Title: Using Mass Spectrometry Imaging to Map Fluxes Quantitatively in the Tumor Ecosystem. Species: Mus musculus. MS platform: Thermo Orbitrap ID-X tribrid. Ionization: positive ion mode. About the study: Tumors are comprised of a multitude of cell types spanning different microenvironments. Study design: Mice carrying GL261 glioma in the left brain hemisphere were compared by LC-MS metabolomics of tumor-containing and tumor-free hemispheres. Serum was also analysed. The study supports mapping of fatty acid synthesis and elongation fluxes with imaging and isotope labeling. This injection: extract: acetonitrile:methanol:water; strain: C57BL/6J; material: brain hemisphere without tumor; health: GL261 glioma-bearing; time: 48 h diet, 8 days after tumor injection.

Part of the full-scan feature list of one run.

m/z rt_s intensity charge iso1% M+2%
103.075 880 5.3e3 - - -
113.071 880 4.8e3 - - -
220.932 880 4.6e3 - - -
139.018 880 4.3e3 - - -
280.121 880 4.2e3 - - -
281.948 880 3.9e3 - - -
99.055 880 3.3e3 - - -
157.028 882 5.4e3 - - -
88.076 882 4.5e3 - - -
173.477 884 9.2e3 - - -
131.118 884 9.0e3 - - -
91.054 884 3.0e3 - - -
74.060 884 2.8e3 - - -
130.050 884 2.7e3 - - -
213.073 886 6.2e3 - - -
80.049 886 5.5e3 - - -
116.071 886 5.0e3 - - -
145.985 886 3.3e3 - - -
352.928 888 1.8e4 - - -
193.995 888 7.0e3 - - -
220.932 888 5.5e3 - - -
236.934 888 5.3e3 - - -
163.133 888 4.5e3 - - -
137.046 888 2.7e3 - - -
199.987 890 3.2e3 - - -
164.067 892 4.2e3 - - -
86.096 892 3.8e3 - - -
115.087 892 3.1e3 - - -
102.055 894 4.1e3 - - -
134.012 894 4.0e3 - - -
173.081 894 3.6e3 - - -
130.086 894 2.6e3 - - -
177.975 896 1.3e4 - - -
159.061 896 6.8e3 - - -
103.956 896 6.7e3 - - -
84.044 896 5.0e3 - - -
198.001 896 4.2e3 - - -
97.991 896 3.9e3 - - -
352.928 898 2.0e4 - - -
141.051 900 9.2e3 - - -
120.024 900 8.4e3 - - -
97.076 900 2.9e3 - - -
146.980 902 5.1e4 - - -
81.045 902 1.0e4 - - -
112.051 902 8.1e3 - - -
88.076 902 6.6e3 - - -
130.966 902 5.4e3 - - -
89.060 902 5.1e3 - - -
80.049 902 5.0e3 - - -
111.055 902 4.7e3 - - -
125.071 902 4.6e3 - - -
113.107 902 4.2e3 - - -
91.054 902 2.9e3 - - -
259.975 902 2.9e3 - - -
278.906 902 2.9e3 - - -
331.954 902 2.6e3 - - -
114.091 904 8.5e3 - - -
191.091 904 6.4e3 - - -
728.808 904 4.6e3 - - -
139.123 904 4.2e3 - - -
139.018 904 3.9e3 - - -
96.044 904 3.8e3 - - -
131.118 906 7.8e3 - - -
159.061 906 5.3e3 - - -
113.071 906 4.6e3 - - -
173.081 906 4.4e3 - - -
69.033 906 2.8e3 - - -
100.076 908 8.8e3 - - -
190.107 908 7.9e3 - - -
86.060 908 6.6e3 - - -
80.049 908 5.5e3 - - -
103.075 908 4.7e3 - - -
123.100 908 4.5e3 - - -
123.055 910 5.2e4 - - -
99.055 910 5.2e3 - - -
95.060 910 4.1e3 - - -
74.060 910 3.9e3 - - -
139.050 910 2.7e3 - - -
612.824 910 2.5e3 - - -
128.954 912 6.2e3 - - -
72.081 912 5.2e3 - - -
145.986 912 4.7e3 - - -
126.055 912 4.6e3 - - -
141.051 914 9.8e3 - - -
161.050 914 7.9e3 - - -
130.966 914 5.6e3 - - -
202.925 914 5.3e3 - - -
159.113 914 5.0e3 - - -
137.050 914 4.3e3 - - -
113.107 914 4.1e3 - - -
86.096 914 3.9e3 - - -
113.071 914 3.8e3 - - -
138.034 914 2.8e3 - - -
122.096 916 6.7e4 - - -
122.095 916 1.1e4 - - -
120.024 916 9.3e3 - - -
121.086 916 8.7e3 - - -
158.154 916 6.6e3 - - -
100.024 916 4.8e3 - - -
102.055 916 4.5e3 - - -
154.123 916 3.3e3 - - -
112.076 916 3.1e3 - - -
146.980 918 7.5e4 1 5 -
121.966 918 6.5e4 - - -
528.899 918 2.3e4 - - -
112.051 918 9.7e3 - - -
173.477 918 9.2e3 - - -
114.091 918 8.8e3 - - -
116.071 918 5.0e3 - - -
99.055 918 4.9e3 - - -
84.044 918 4.6e3 - - -
105.954 918 4.4e3 - - -
134.012 918 4.2e3 - - -
171.149 918 4.0e3 - - -
592.825 918 2.5e3 - - -
161.050 920 7.5e3 - - -
89.060 920 5.6e3 - - -
354.939 920 5.5e3 - - -
95.060 920 5.2e3 - - -
123.080 920 5.1e3 - - -
170.118 920 4.8e3 - - -
188.070 920 4.7e3 - - -
125.107 920 3.8e3 - - -
110.060 920 3.5e3 - - -
566.846 920 3.4e3 - - -
638.777 920 3.2e3 - - -
152.057 920 3.1e3 - - -
84.081 920 2.7e3 - - -
297.970 920 2.5e3 - - -
81.045 922 1.1e4 - - -
103.956 922 1.0e4 - - -
83.060 922 7.0e3 - - -
704.863 922 6.4e3 - - -
157.029 922 6.0e3 - - -
163.133 922 4.8e3 - - -
96.044 922 3.9e3 - - -
111.092 922 3.7e3 - - -
132.065 922 3.4e3 - - -
118.086 922 3.3e3 - - -
144.066 924 4.4e3 - - -
199.180 924 4.3e3 - - -
130.967 926 9.7e3 - - -
123.100 926 6.5e3 - - -
105.070 926 3.2e3 - - -
127.050 926 2.7e3 - - -
190.107 927 8.6e3 - - -
277.972 927 7.3e3 - - -
220.932 927 6.8e3 - - -
95.060 927 5.7e3 - - -
377.936 927 2.6e3 - - -
191.091 929 7.1e3 - - -
213.095 929 6.7e3 - - -
132.102 929 5.0e3 - - -
113.107 929 4.4e3 - - -
173.081 929 4.0e3 - - -
414.862 929 3.7e3 - - -
105.055 929 3.5e3 - - -
90.055 929 2.6e3 - - -
177.975 931 1.1e4 - - -
80.049 931 5.1e3 - - -
132.965 931 4.3e3 - - -
194.117 931 3.0e3 - - -
126.066 931 2.9e3 - - -
123.080 933 5.9e3 - - -
110.060 933 3.8e3 - - -
86.096 933 3.4e3 - - -
103.956 935 1.1e4 - - -
173.478 935 1.1e4 - - -
88.076 935 6.0e3 - - -
116.071 935 5.3e3 - - -
99.055 935 4.9e3 - - -
105.055 935 3.9e3 - - -
138.055 935 2.5e3 - - -
123.100 937 1.0e4 - - -
141.051 937 9.3e3 - - -
188.070 937 7.3e3 - - -
111.055 937 5.5e3 - - -
125.071 937 5.3e3 - - -
220.932 937 4.5e3 - - -
144.066 937 4.4e3 - - -
126.055 937 4.3e3 - - -
154.123 937 4.2e3 - - -
100.024 937 3.9e3 - - -
728.823 937 3.5e3 - - -
125.107 937 3.5e3 - - -
203.183 937 3.2e3 - - -
114.055 937 3.2e3 - - -
210.899 937 2.5e3 - - -
552.845 939 1.8e4 - - -
145.134 939 1.6e4 - - -
275.988 939 1.2e4 - - -
726.845 939 7.9e3 - - -
161.050 939 7.1e3 - - -
130.086 939 3.9e3 - - -
100.112 939 3.4e3 - - -
114.091 941 8.4e3 - - -
84.044 941 5.1e3 - - -
147.984 941 3.7e3 - - -
152.057 941 3.1e3 - - -
222.029 941 2.7e3 - - -
115.087 943 4.4e3 - - -
794.753 943 4.1e3 - - -
126.091 943 2.8e3 - - -
75.100 943 2.8e3 - - -
84.081 943 2.6e3 - - -
352.928 945 1.6e4 - - -
130.159 945 1.2e4 - - -
220.932 945 6.3e3 - - -
206.154 945 5.0e3 - - -
86.096 945 3.8e3 - - -
105.954 947 5.0e3 - - -
103.956 949 1.2e4 - - -
157.028 949 5.8e3 - - -
132.965 949 4.3e3 - - -
173.081 949 3.9e3 - - -
476.841 951 3.2e3 - - -
